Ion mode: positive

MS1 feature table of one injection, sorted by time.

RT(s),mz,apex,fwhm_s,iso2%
944,659.625,3.2e1,5,-
944,542.560,3.1e1,5,-
944,718.707,2.8e1,9,-
944,505.453,1.7e1,5,-
944,100.958,1.2e1,6,-
944,581.582,6.3e1,7,-
944,579.552,5.9e1,20,-
944,553.545,5.4e1,22,-
944,186.977,3.7e1,7,-
944,665.662,3.5e1,3,-
944,468.444,3.4e1,3,-
944,537.522,3.3e1,4,-
944,585.515,2.4e1,5,-
944,115.966,2.2e1,10,-
945,511.499,3.1e1,4,-
945,466.435,2.0e1,6,-
945,756.707,1.3e1,6,-
945,567.567,5.5e1,9,-
945,226.949,4.8e1,20,-
945,678.676,4.2e1,3,-
945,514.523,2.9e1,5,-
945,146.980,2.9e1,5,-
945,712.668,2.5e1,6,-
945,673.624,2.3e1,8,-
945,687.646,2.1e1,3,-
945,705.693,1.8e1,7,-
945,341.265,1.2e1,4,-
946,157.082,6.2e1,38,-
946,589.541,4.4e1,4,-
946,631.589,2.9e1,3,-
946,964.580,2.6e1,4,-
946,693.693,2.5e1,6,-
946,555.437,1.1e1,4,-
946,555.563,4.5e1,6,-
946,656.606,3.9e1,11,-
946,528.539,3.5e1,10,-
946,559.499,2.0e1,9,-
947,141.982,4.6e1,6,-
947,480.442,4.4e1,11,-
947,597.608,3.7e1,12,-
947,670.624,3.4e1,6,-
947,583.595,3.4e1,7,-
947,700.674,3.1e1,5,-
947,730.694,2.5e1,7,-
947,458.462,1.8e1,8,-
947,717.685,1.3e1,6,-
947,638.651,5.8e1,5,-
947,628.564,5.6e1,13,-
947,600.549,4.5e1,7,-
947,647.621,3.7e1,13,-
947,544.469,3.3e1,7,-
947,782.567,3.1e1,4,-
947,689.670,2.7e1,3,-
947,136.022,1.9e1,4,-
947,599.438,1.7e1,4,-
948,664.664,6.2e1,9,-
948,587.541,2.7e1,4,-
948,698.652,2.5e1,4,-
948,715.668,2.5e1,4,-
948,571.577,2.0e1,5,-
948,129.985,1.4e1,5,-
948,563.524,4.4e1,8,-
948,611.609,3.7e1,6,-
948,223.987,2.7e1,5,-
948,497.479,2.3e1,13,-
949,144.981,6.8e1,12,-
949,111.520,4.7e1,4,-
949,529.369,3.0e1,2,-
949,1006.538,1.6e1,3,-
949,399.293,1.2e1,8,-
949,532.477,4.8e1,4,-
949,482.464,4.1e1,12,-
949,243.883,3.6e1,5,-
949,143.066,3.5e1,16,-
949,783.551,1.9e1,4,-
950,577.541,6.2e1,22,-
950,1006.570,3.3e1,5,-
950,478.433,2.4e1,6,-
950,397.201,2.4e1,3,-
950,223.982,2.0e1,6,-
950,624.625,6.9e1,26,-
950,658.620,5.0e1,9,-
950,672.631,4.9e1,6,-
950,575.516,4.5e1,3,-
950,649.635,4.4e1,5,-
950,666.657,3.8e1,3,-
950,686.632,3.7e1,6,-
950,670.617,3.2e1,6,-
950,570.594,2.4e1,7,-
951,484.477,4.5e1,7,-
951,492.444,3.3e1,8,-
951,513.507,2.6e1,7,-
951,443.327,1.9e1,8,-
951,866.464,1.7e1,8,-
951,100.957,1.2e1,4,-
951,532.482,4.0e1,4,-
951,601.542,3.8e1,9,-
951,700.663,3.3e1,6,-
951,599.508,2.9e1,3,-
951,728.689,2.3e1,11,-
951,715.643,1.3e1,3,-
952,652.655,5.7e1,4,-
952,496.473,5.7e1,6,-
952,621.606,4.9e1,7,-
952,586.523,4.7e1,8,-
952,494.458,4.5e1,11,-
952,911.514,4.4e1,5,-
952,677.671,3.4e1,12,-
952,186.975,3.3e1,4,-
952,724.684,2.5e1,7,-
952,306.895,1.2e1,4,-
952,440.423,1.1e1,4,-
952,105.953,9.2e0,9,-
952,581.569,6.3e1,6,-
952,565.535,5.5e1,5,-
952,623.616,5.2e1,39,-
952,688.661,5.1e1,22,-
952,589.542,4.2e1,7,-
952,661.645,3.2e1,6,-
952,711.440,2.7e1,4,-
952,507.467,2.0e1,4,-
952,138.971,1.9e1,2,-
952,453.768,1.0e1,5,-
953,1005.558,7.0e1,3,-
953,605.576,5.0e1,12,-
953,569.567,4.4e1,19,-
953,523.500,3.7e1,5,-
953,631.583,3.4e1,8,-
953,527.528,3.2e1,10,-
953,1006.548,3.1e1,4,-
953,472.488,1.9e1,5,-
953,577.548,4.9e1,3,-
953,609.599,4.6e1,3,-
953,617.576,4.5e1,6,-
953,542.555,4.0e1,4,-
953,112.515,3.6e1,13,-
953,430.909,2.8e1,3,-
953,514.521,2.6e1,3,-
953,730.702,2.5e1,5,-
953,705.682,2.3e1,8,-
953,500.496,2.2e1,5,-
953,136.015,1.8e1,5,-
953,740.678,1.5e1,6,-
953,490.421,1.4e1,4,-
953,737.741,1.0e1,4,-
954,646.616,7.0e1,16,-
954,593.571,6.9e1,25,-
954,510.499,6.1e1,5,-
954,555.565,4.9e1,4,-
954,561.514,3.5e1,5,-
954,485.335,3.4e1,6,-
954,645.604,3.4e1,9,-
954,718.705,3.3e1,9,-
954,492.451,2.9e1,11,-
954,486.496,1.9e1,5,-
954,595.585,4.7e1,5,-
954,686.637,3.8e1,3,-
954,583.584,3.3e1,5,-
954,113.011,3.3e1,4,-
954,655.592,2.3e1,3,-
954,529.525,1.3e1,4,-
955,607.583,5.7e1,7,-
955,933.616,4.8e1,4,-
955,570.569,4.0e1,4,-
955,682.611,2.8e1,4,-
955,499.500,2.6e1,10,-
955,470.470,2.3e1,6,-
955,630.575,6.8e1,4,-
955,141.978,3.8e1,4,-
955,182.963,3.3e1,3,-
955,627.554,2.6e1,6,-
955,866.488,1.7e1,5,-
956,600.538,5.9e1,13,-
956,498.502,5.4e1,4,-
956,629.570,3.6e1,3,-
956,716.698,3.1e1,5,-
956,815.493,1.8e1,4,-
956,493.461,1.7e1,6,-
956,581.578,5.8e1,5,-
956,642.585,5.3e1,8,-
956,672.628,4.6e1,9,-
956,804.541,2.6e1,7,-
956,585.487,1.7e1,2,-
956,507.459,1.6e1,3,-
956,906.511,9.1e0,5,-
957,551.530,5.2e1,14,-
957,558.495,4.8e1,5,-
957,103.957,2.5e1,5,-
957,667.692,2.3e1,4,-
957,100.009,2.1e1,16,-
957,619.587,5.7e1,14,-
957,690.671,4.7e1,6,-
957,532.484,4.3e1,6,-
957,113.014,2.7e1,8,-
957,783.560,2.1e1,4,-
958,553.538,5.1e1,12,-
958,539.530,5.1e1,22,-
958,651.633,4.5e1,5,-
958,555.562,4.2e1,10,-
958,572.510,4.2e1,4,-
958,615.551,3.8e1,7,-
958,656.607,3.8e1,10,-
958,500.507,2.2e1,4,-
958,464.397,1.7e1,5,-
958,715.680,1.6e1,6,-
958,838.820,1.5e1,4,-
958,644.599,7.0e1,12,-
958,574.530,6.7e1,12,-
958,628.567,6.0e1,3,-
958,586.527,5.2e1,8,-
958,527.533,3.5e1,7,-
958,521.477,3.4e1,8,-
958,587.529,3.3e1,10,-
958,689.683,2.9e1,10,-
958,113.012,2.7e1,14,-
958,186.982,2.6e1,3,-
958,223.986,2.3e1,4,-
958,442.321,1.4e1,5,-
958,110.015,1.1e1,12,-
959,605.585,5.4e1,5,-
959,383.295,5.0e1,5,-
959,523.487,4.9e1,4,-
959,595.597,4.2e1,4,-
959,441.308,3.8e1,7,-
959,399.302,1.6e1,6,-
959,105.954,1.3e1,5,-
959,217.102,1.0e1,4,-
959,115.965,9.7e0,7,-
959,577.539,6.2e1,10,-
959,512.509,6.2e1,24,-
959,607.599,5.7e1,6,-
959,666.680,4.5e1,9,-
959,141.981,3.9e1,3,-
959,597.608,3.8e1,4,-
959,541.545,3.3e1,9,-
959,640.560,3.0e1,4,-
959,639.660,2.8e1,5,-
959,671.620,2.3e1,6,-
959,571.472,1.4e1,8,-
960,601.534,3.0e1,7,-
960,696.649,2.4e1,7,-
960,526.530,6.2e1,4,-
960,688.664,4.4e1,6,-
960,535.500,3.7e1,11,-
960,484.473,3.1e1,6,-
960,707.731,1.5e1,4,-
961,546.500,5.7e1,5,-
961,556.561,5.0e1,6,-
961,539.524,4.1e1,5,-
961,484.482,3.7e1,5,-
961,714.673,3.0e1,7,-
961,652.652,5.7e1,6,-
961,663.653,3.7e1,4,-
961,250.173,3.5e1,4,-
961,675.651,2.7e1,6,-
961,691.677,2.5e1,5,-
961,566.882,1.9e1,5,-
961,557.449,1.3e1,4,-
961,110.012,1.2e1,4,-
962,614.553,6.5e1,29,-
962,686.651,4.8e1,10,-
962,609.603,4.7e1,9,-
962,702.679,4.3e1,6,-
962,659.613,3.1e1,4,-
962,553.542,5.6e1,3,-
962,690.683,5.3e1,8,-
962,532.475,4.4e1,6,-
962,665.657,3.8e1,6,-
962,468.453,2.7e1,7,-
962,657.610,2.5e1,5,-
962,667.676,2.0e1,5,-
963,624.628,6.9e1,8,-
963,534.495,6.1e1,8,-
963,676.664,5.8e1,11,-
963,139.987,5.8e1,14,-
963,546.489,4.9e1,8,-
963,523.499,3.9e1,2,-
963,293.274,3.9e1,6,-
963,603.556,5.0e1,37,-
963,397.290,4.4e1,8,-
963,561.506,3.7e1,8,-
963,516.441,2.4e1,3,-
963,685.439,1.7e1,5,-
963,332.296,1.6e1,4,-
963,485.478,1.5e1,5,-
964,525.509,4.2e1,21,-
964,549.507,4.1e1,3,-
964,541.555,3.2e1,3,-
964,655.594,2.6e1,4,-
964,483.465,1.5e1,3,-
965,621.601,5.2e1,9,-
965,682.638,3.1e1,5,-
965,514.528,2.7e1,3,-
965,497.478,2.5e1,8,-
965,634.877,1.9e1,3,-
965,607.587,6.0e1,8,-
965,661.636,4.2e1,12,-
965,569.584,4.2e1,8,-
965,530.474,2.3e1,5,-
965,613.536,2.2e1,5,-
965,468.434,2.0e1,6,-
965,685.630,1.9e1,7,-
965,471.325,1.6e1,6,-
966,565.542,6.9e1,7,-
966,664.652,6.1e1,11,-
966,670.619,4.8e1,6,-
966,716.688,3.7e1,4,-
966,523.486,3.5e1,3,-
966,544.487,2.7e1,9,-
966,742.707,2.4e1,4,-
966,644.592,5.5e1,5,-
966,642.587,5.1e1,12,-
966,598.597,4.2e1,5,-
966,547.492,3.4e1,5,-
966,640.571,3.2e1,6,-
966,693.691,3.0e1,8,-
966,573.520,2.6e1,6,-
966,186.147,2.0e1,6,-
966,531.456,1.9e1,4,-
966,355.285,1.9e1,7,-
966,393.290,1.6e1,5,-
966,141.949,1.3e1,6,-
967,644.605,6.6e1,6,-
967,556.569,3.7e1,3,-
967,675.646,3.5e1,10,-
967,470.465,2.1e1,13,-
967,715.676,1.7e1,3,-
967,443.320,1.7e1,4,-
967,136.016,1.2e1,9,-
967,579.562,6.7e1,5,-
967,551.516,4.6e1,4,-
967,532.467,4.2e1,3,-
967,413.271,3.5e1,5,-
967,647.619,3.4e1,6,-
967,680.692,3.2e1,4,-
968,591.559,5.9e1,4,-
968,637.642,3.9e1,6,-
968,110.016,1.8e1,10,-
968,149.928,1.1e1,5,-
968,650.641,6.7e1,8,-
968,157.082,6.5e1,17,-
968,637.627,4.9e1,13,-
968,140.995,3.6e1,8,-
968,482.469,3.2e1,5,-
968,673.640,2.7e1,4,-
968,112.515,1.8e1,6,-
969,508.485,5.0e1,9,-
969,549.511,4.8e1,9,-
969,546.497,4.8e1,7,-
969,498.506,4.2e1,6,-
969,484.471,4.1e1,4,-
969,706.713,3.6e1,5,-
969,670.607,3.6e1,4,-
969,689.675,3.1e1,7,-
969,802.788,1.5e1,7,-
969,609.596,5.2e1,5,-
969,688.657,4.9e1,11,-
969,520.469,4.9e1,3,-
969,143.959,4.8e1,10,-
969,643.591,3.5e1,4,-
969,145.952,2.0e1,6,-
969,102.088,1.4e1,4,-
970,496.478,5.2e1,13,-
970,537.516,4.2e1,7,-
970,143.069,2.7e1,6,-
970,486.493,1.8e1,4,-
970,591.546,6.3e1,3,-
970,605.571,5.7e1,23,-
970,586.519,5.1e1,12,-
970,656.589,3.5e1,4,-
970,728.716,2.9e1,6,-
970,725.658,1.5e1,3,-
971,692.691,5.3e1,27,-
971,672.629,5.0e1,7,-
971,623.617,4.9e1,7,-
971,430.903,4.7e1,16,-
971,555.551,4.1e1,7,-
971,338.339,3.9e1,8,-
971,631.571,3.7e1,3,-
971,146.977,3.4e1,5,-
971,679.694,3.1e1,5,-
971,103.952,2.1e1,4,-
971,105.952,1.4e1,6,-
971,157.081,7.0e1,20,-
971,556.565,5.0e1,6,-
971,645.602,3.8e1,25,-
971,611.615,3.7e1,10,-
971,530.457,2.4e1,6,-
971,413.262,2.3e1,5,-
972,574.523,6.9e1,19,-
972,635.621,5.4e1,37,-
972,678.662,5.0e1,7,-
972,338.334,3.9e1,14,-
972,518.467,3.3e1,9,-
972,250.174,3.2e1,5,-
972,711.645,1.4e1,6,-
972,661.424,1.4e1,3,-
972,579.555,5.4e1,9,-
972,569.577,4.9e1,3,-
972,587.523,2.9e1,3,-
